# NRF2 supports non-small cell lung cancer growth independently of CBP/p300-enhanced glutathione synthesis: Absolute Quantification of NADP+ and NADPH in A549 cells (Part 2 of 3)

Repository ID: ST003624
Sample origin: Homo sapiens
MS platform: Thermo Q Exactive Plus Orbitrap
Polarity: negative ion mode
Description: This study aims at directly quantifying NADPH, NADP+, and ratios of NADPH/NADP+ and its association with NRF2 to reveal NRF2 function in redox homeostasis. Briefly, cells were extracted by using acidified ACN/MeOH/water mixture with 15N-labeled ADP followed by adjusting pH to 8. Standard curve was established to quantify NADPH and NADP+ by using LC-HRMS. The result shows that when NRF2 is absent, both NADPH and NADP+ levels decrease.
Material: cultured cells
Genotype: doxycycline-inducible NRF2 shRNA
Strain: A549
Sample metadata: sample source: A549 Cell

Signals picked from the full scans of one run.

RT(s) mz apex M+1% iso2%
44 199.034 5.8e5 - -
44 278.043 3.3e5 - -
44 172.081 2.7e5 - -
44 555.319 2.7e5 - -
44 576.323 2.0e5 - -
44 253.075 1.9e5 - -
44 581.334 1.8e5 - -
44 537.308 1.6e5 - -
44 418.250 1.4e5 - -
44 592.318 1.3e5 - -
44 334.145 1.2e5 - -
45 193.054 1.1e6 - -
45 236.066 7.2e5 - -
45 145.099 5.7e5 - -
45 125.007 4.3e5 - -
45 569.335 3.3e5 - -
45 453.287 2.6e5 - -
45 145.068 2.5e5 - -
45 551.324 2.4e5 - -
45 222.050 2.0e5 - -
45 211.065 2.0e5 - -
45 481.318 1.9e5 - -
45 496.282 1.8e5 - -
45 297.103 1.7e5 - -
45 214.145 1.6e5 - -
45 153.067 1.6e5 - -
45 254.091 1.4e5 - -
45 322.113 1.2e5 - -
45 301.059 1.1e5 - -
45 196.023 1.1e6 - -
45 257.070 6.5e5 - -
45 176.043 6.0e5 22 -
45 104.036 4.8e5 - -
45 491.303 3.3e5 - -
45 495.298 2.9e5 - -
45 125.005 2.5e5 - -
45 207.969 2.2e5 - -
45 259.112 1.9e5 - -
45 321.131 1.8e5 - -
45 154.996 1.8e5 - -
45 136.002 1.5e5 - -
45 256.966 1.2e5 - -
45 431.280 9.9e4 - -
45 61.989 6.7e5 - -
45 278.026 3.4e5 - -
45 235.031 2.6e5 - -
45 307.115 2.5e5 - -
45 261.017 2.0e5 - -
45 88.012 1.6e5 - -
45 481.283 1.6e5 - -
45 576.953 1.5e5 - -
45 360.030 1.5e5 - -
45 139.986 1.4e5 - -
45 213.055 1.0e5 - -
45 505.282 9.9e4 - -
46 169.012 1.1e6 - -
46 83.025 9.4e5 - -
46 190.055 2.9e5 - -
46 282.071 1.8e5 - -
46 140.983 1.7e5 - -
46 182.007 1.7e5 - -
46 412.946 1.5e5 - -
46 538.999 9.6e4 - -
46 199.171 1.1e5 - -
46 229.044 9.4e4 - -
46 265.075 8.1e4 - -
46 114.020 6.9e5 - -
46 126.996 1.8e5 - -
46 71.014 1.6e5 - -
47 172.081 2.9e5 - -
47 132.050 2.5e5 - -
47 153.029 2.3e5 - -
47 93.046 1.9e5 - -
47 141.045 9.8e4 - -
47 65.999 8.4e4 - -
48 235.182 3.8e5 - -
48 287.116 2.3e5 - -
48 548.958 1.6e5 - -
48 141.063 1.5e5 - -
48 305.082 2.5e5 - -
48 305.009 1.4e5 - -
48 144.974 1.2e5 - -
48 176.039 1.0e5 - -
48 532.984 1.0e5 - -
48 93.010 1.0e5 - -
48 607.000 9.2e4 - -
48 223.035 1.3e5 - -
48 410.010 8.2e4 - -
48 66.018 1.1e5 - -
48 95.025 9.8e4 - -
48 293.012 8.6e4 - -
48 91.030 7.7e4 - -
49 124.002 1.2e6 - -
49 126.997 1.7e5 - -
49 568.982 1.2e5 - -
49 630.961 1.2e5 - -
49 289.036 1.0e5 - -
49 224.993 1.0e5 - -
49 443.997 9.8e4 - -
49 561.994 8.7e4 - -
